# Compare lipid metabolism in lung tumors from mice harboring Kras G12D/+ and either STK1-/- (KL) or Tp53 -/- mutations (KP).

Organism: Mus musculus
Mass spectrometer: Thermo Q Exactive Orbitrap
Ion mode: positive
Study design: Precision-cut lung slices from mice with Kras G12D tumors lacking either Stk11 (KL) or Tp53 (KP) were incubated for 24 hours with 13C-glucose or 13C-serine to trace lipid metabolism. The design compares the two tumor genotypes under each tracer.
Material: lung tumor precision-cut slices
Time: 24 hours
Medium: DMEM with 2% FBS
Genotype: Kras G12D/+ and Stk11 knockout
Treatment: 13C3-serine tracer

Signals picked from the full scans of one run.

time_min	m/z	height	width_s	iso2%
8.00	381.267	6.7e5	4	-
8.00	506.361	1.9e6	7	-
8.01	530.358	1.5e6	4	-
8.01	603.466	8.2e5	6	-
8.03	621.555	2.0e6	3	8
8.05	508.377	2.7e6	7	4
8.10	1013.564	1.4e6	5	20
8.10	684.396	5.9e5	13	-
8.11	697.361	4.0e6	6	8
8.11	1295.585	1.8e6	4	26
8.11	972.481	1.4e6	4	-
8.11	669.331	7.9e5	5	10
8.11	668.347	6.4e5	5	-
8.11	1037.564	5.9e5	4	23
8.12	696.353	4.1e6	6	-
8.12	947.554	3.8e6	4	17
8.12	1290.630	3.1e6	4	28
8.12	675.261	1.5e6	6	-
8.12	974.958	9.9e5	4	-
8.12	656.808	9.2e5	4	-
8.12	588.366	7.9e5	7	-
8.12	581.242	7.4e5	5	-
8.12	686.358	7.3e5	5	-
8.12	1273.603	6.2e5	4	30
8.12	705.342	6.0e5	6	-
8.15	686.439	3.8e6	6	7
8.15	708.421	7.2e5	6	-
8.16	678.471	1.2e6	8	9
8.16	844.534	6.5e5	27	-
8.17	716.450	6.3e5	13	-
8.18	608.393	2.2e6	6	6
8.18	504.306	1.2e6	6	9
8.19	622.408	3.0e6	7	6
8.19	676.417	6.0e5	7	-
8.20	651.444	1.3e6	6	5
8.20	732.479	6.9e5	7	10
8.21	756.481	7.5e5	7	-
8.24	501.340	5.9e5	4	-
8.25	676.455	1.1e6	8	-
8.27	688.455	8.6e5	7	-
8.27	580.361	6.8e5	6	17
8.27	868.533	6.0e5	25	-
8.28	790.523	6.5e5	6	-
8.28	862.544	5.9e5	12	-
8.29	562.326	4.6e6	6	-
8.29	860.529	6.4e5	32	-
8.30	1069.716	3.0e6	4	19
8.30	583.419	2.3e6	6	5
8.30	543.344	6.4e5	5	-
8.31	506.360	6.1e5	5	-
8.32	563.329	1.3e6	6	7
8.32	628.355	7.0e5	6	-
8.33	602.381	9.9e5	5	-
8.34	828.538	3.0e6	7	-
8.34	708.420	1.0e6	5	-
8.34	850.520	6.7e5	7	-
8.34	686.439	5.2e6	5	5
8.35	734.569	8.9e5	4	-
8.36	761.496	8.7e5	10	12
8.37	1005.688	9.9e5	4	23
8.37	698.439	6.0e5	6	-
8.38	762.529	6.7e5	16	-
8.38	1027.670	5.8e5	5	24
8.39	846.549	1.2e6	18	15
8.40	963.642	4.9e6	4	23
8.40	700.455	4.6e6	6	9
8.40	504.306	4.2e6	6	8
8.40	985.624	1.3e6	5	27
8.41	680.450	2.8e6	5	8
8.41	722.437	8.4e5	5	-
8.43	523.325	2.6e6	6	-
8.44	665.460	1.1e6	5	-
8.44	660.505	7.9e5	5	8
8.45	683.544	3.6e6	5	10
8.48	550.387	2.2e6	6	5
8.50	666.472	1.0e6	5	8
8.52	721.487	6.1e5	7	-
8.53	716.532	5.9e5	7	12
8.56	543.419	2.4e6	6	6
8.57	600.403	5.9e5	5	9
8.58	678.471	1.1e6	15	-
8.60	570.401	6.3e5	6	-
8.63	672.505	9.8e5	12	9
8.65	777.493	1.4e6	10	-
8.68	854.555	1.8e6	10	-
8.69	712.456	1.8e6	7	6
8.69	795.612	1.0e6	4	17
8.71	760.513	1.1e6	13	-
8.71	734.438	8.0e5	5	-
8.72	782.495	6.7e5	5	-
8.73	607.498	8.0e5	5	9
8.73	876.538	7.8e5	6	24
8.73	688.455	7.1e5	6	10
8.73	518.322	7.1e5	6	-
8.73	810.527	5.8e5	12	-
8.74	850.521	1.2e6	6	-
8.75	530.359	1.4e6	5	-
8.75	748.453	9.9e5	4	-
8.75	830.555	3.6e6	7	-
8.75	796.513	6.1e5	13	-
8.76	565.400	5.0e6	5	5
8.76	726.471	1.6e6	6	11
8.76	560.369	6.9e5	6	-
8.77	508.377	3.0e6	6	4
8.77	788.545	7.9e5	20	-
8.77	530.395	7.1e5	5	-
8.78	853.542	1.5e6	14	-
8.79	538.387	2.5e6	6	6
8.79	628.195	6.2e5	6	31
8.80	508.413	2.2e6	6	4
8.80	870.550	7.8e5	23	-
8.81	510.392	2.4e6	6	5
8.82	852.538	2.8e6	15	-
8.82	532.374	6.6e5	7	-
8.87	501.372	1.7e6	6	6
8.87	523.353	7.0e5	5	-
8.87	814.560	6.2e5	25	-
8.91	786.528	8.5e5	16	-
8.94	654.332	6.7e5	5	7
8.96	771.646	2.2e6	4	11
8.96	793.628	1.2e6	4	14
8.98	804.539	8.0e5	6	-
8.99	828.539	6.6e6	12	-
9.06	503.371	5.9e5	7	-
9.14	731.570	1.0e6	6	-
9.14	573.487	6.0e5	6	-
9.20	761.496	1.6e6	6	11
9.22	772.513	6.2e5	14	-
9.23	793.627	4.4e6	5	12
9.26	552.403	2.2e6	6	5
9.29	752.486	2.2e6	6	9
9.31	812.543	2.6e6	28	-
9.34	813.546	1.2e6	24	-
9.36	766.502	9.8e5	6	-
9.38	761.496	1.7e6	6	12
9.39	578.418	8.2e5	6	-
9.42	774.528	6.6e5	9	11
9.43	770.496	6.8e5	24	-
9.44	619.613	9.6e5	4	9
9.44	816.574	6.7e5	22	-
9.51	810.526	2.7e6	13	-
9.51	593.417	8.8e5	5	7
9.52	508.436	9.2e5	5	-
9.54	702.213	6.7e5	5	40
9.59	557.209	5.4e6	5	4
9.59	746.497	6.5e5	6	-
9.60	828.538	2.8e6	7	-
9.60	562.164	6.4e5	5	-
9.61	811.529	1.3e6	12	-
9.64	838.559	3.3e6	28	-
9.65	836.542	1.5e6	19	-
9.67	744.517	1.6e6	12	-
9.67	604.433	1.1e6	5	7
9.68	823.657	4.1e6	4	16
9.70	622.444	3.2e6	5	7
9.71	854.554	1.7e6	9	-
9.75	538.423	9.4e5	5	-
9.75	840.574	7.5e5	40	-
9.77	814.559	4.4e6	21	-
9.77	856.570	8.9e5	10	-
9.78	748.548	5.2e6	7	6
9.78	720.517	5.9e5	7	20
9.81	750.564	6.3e5	10	13
9.82	803.543	7.0e6	5	16
9.82	606.476	3.7e6	5	6
9.82	798.588	1.5e6	4	11
9.82	628.458	6.0e5	5	-
9.83	852.538	1.8e6	7	-
9.85	770.532	1.3e6	14	-
9.92	580.433	6.3e5	5	-
9.92	917.576	6.5e5	5	16
9.93	768.515	1.1e6	7	-
9.95	794.533	1.7e6	6	-
9.96	689.436	6.0e5	5	-
9.98	559.435	5.9e5	6	-
10.01	606.449	7.5e5	6	-
10.02	818.590	1.3e6	16	14
10.05	576.464	1.3e6	9	6
10.05	620.491	1.1e6	6	-
10.05	858.527	9.6e5	6	-
10.06	823.490	9.1e5	5	16
10.07	834.527	5.9e5	12	-
10.08	711.647	1.2e6	4	-
10.08	756.552	9.3e5	17	-
10.09	722.533	1.4e6	5	11
10.10	657.234	3.1e6	5	7
10.10	510.451	2.9e6	6	6
10.10	862.624	1.8e6	6	15
10.10	759.929	8.6e5	6	-
10.10	1540.834	8.6e5	6	46
10.10	1518.852	7.4e5	4	43
10.10	776.570	7.1e5	14	-
10.10	900.713	7.0e5	60	-
10.10	1065.704	5.9e5	6	23
10.12	849.694	1.6e6	60	-
10.12	790.559	9.6e5	15	-
10.12	521.456	6.1e6	7	7
10.12	580.433	4.0e6	5	5
10.12	710.496	1.9e6	6	10
10.12	715.451	1.5e6	6	10
